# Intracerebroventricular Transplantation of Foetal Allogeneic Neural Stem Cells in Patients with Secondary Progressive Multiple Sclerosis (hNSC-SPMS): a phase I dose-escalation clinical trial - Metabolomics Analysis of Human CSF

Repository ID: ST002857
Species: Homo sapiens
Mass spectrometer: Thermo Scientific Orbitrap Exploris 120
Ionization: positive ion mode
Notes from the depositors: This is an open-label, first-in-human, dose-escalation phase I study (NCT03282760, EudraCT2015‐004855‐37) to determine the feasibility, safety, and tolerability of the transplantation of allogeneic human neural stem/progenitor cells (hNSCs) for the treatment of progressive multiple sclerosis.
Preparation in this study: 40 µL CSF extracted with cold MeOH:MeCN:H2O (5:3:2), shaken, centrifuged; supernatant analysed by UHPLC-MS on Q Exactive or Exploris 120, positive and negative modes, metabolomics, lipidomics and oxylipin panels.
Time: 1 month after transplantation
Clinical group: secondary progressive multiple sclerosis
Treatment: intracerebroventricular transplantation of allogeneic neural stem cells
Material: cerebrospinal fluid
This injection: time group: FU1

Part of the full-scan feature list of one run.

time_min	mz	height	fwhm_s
4.03	835.8555	7.9e4	2
4.03	80.0496	5.1e4	6
4.04	890.6467	1.3e5	5
4.04	83.0389	5.1e4	5
4.04	171.9591	4.9e4	11
4.05	707.1692	4.8e4	3
4.05	241.8839	4.4e4	2
4.05	248.0589	4.5e4	5
4.06	132.0656	4.5e4	2
4.06	577.1268	4.4e4	6
4.06	112.5196	1.6e5	2
4.06	537.1667	5.4e4	14
4.06	103.0110	4.1e4	4
4.07	120.0256	5.1e4	6
4.07	153.9934	4.1e4	6
4.07	109.5155	3.8e4	4
4.07	296.5380	5.1e4	3
4.08	112.5197	1.7e5	4
4.08	147.9705	5.5e4	14
4.09	242.9825	5.2e4	18
4.09	265.2526	4.3e4	4
4.09	68.9935	3.8e5	6
4.09	101.0114	5.4e4	6
4.09	257.2669	4.0e4	18
4.09	299.9127	3.8e4	13
4.10	104.0084	4.4e4	4
4.10	201.9835	5.5e4	13
4.10	73.0465	5.5e4	5
4.11	98.0162	5.1e4	9
4.11	173.9886	7.1e4	18
4.11	613.1664	4.1e4	6
4.12	200.9911	4.6e4	2
4.13	100.1123	4.0e4	5
4.13	227.9828	9.6e4	24
4.13	197.9925	6.0e4	14
4.14	199.9879	7.2e5	29
4.14	119.0295	7.2e4	7
4.14	169.9976	5.1e4	31
4.14	74.0600	5.0e4	8
4.14	83.0388	4.4e4	6
4.14	254.2196	4.2e4	6
4.14	102.5529	4.7e4	23
4.14	217.9985	4.4e4	17
4.15	304.8914	6.2e4	14
4.16	200.9904	3.9e4	4
4.17	112.5197	1.3e5	3
4.17	107.5176	4.1e4	7
4.19	153.1274	4.1e4	14
4.20	112.5197	1.2e5	2
4.20	172.9962	3.9e4	6
4.23	120.5257	4.0e4	3
4.23	200.9912	3.9e4	21
4.24	112.5198	1.0e5	3
4.28	112.0208	4.0e4	9
4.31	112.5198	8.7e4	7
4.33	116.9621	5.9e4	26
4.35	155.9932	4.5e4	4
4.38	98.0162	3.9e4	2
4.38	183.9884	5.2e4	7
4.39	155.9933	4.1e4	4
4.39	101.0118	5.0e4	10
4.40	112.5197	6.3e4	2
4.42	112.5198	7.9e4	3
4.43	101.0117	4.8e4	10
4.46	183.9883	4.4e4	6
4.50	183.9883	4.3e4	2
4.54	183.9882	4.1e4	4
4.58	296.0379	4.1e4	6
4.60	99.0138	3.6e5	3
4.60	112.5194	4.4e4	5
4.67	110.5219	1.3e5	7
4.67	183.9884	4.3e4	5
4.68	112.5198	4.0e4	4
4.70	99.0138	3.5e5	3
4.72	101.0118	4.5e4	17
4.73	183.9881	4.5e4	2
4.75	99.0138	3.6e5	3
4.78	112.5197	3.8e4	6
4.80	187.9590	3.8e4	7
4.82	183.9883	4.1e4	4
4.83	110.5219	8.3e4	9
4.84	99.0138	2.8e5	1
4.84	112.5197	4.2e4	5
4.89	90.0085	1.5e5	7
4.90	99.0138	2.8e5	2
4.93	99.0138	2.9e5	3
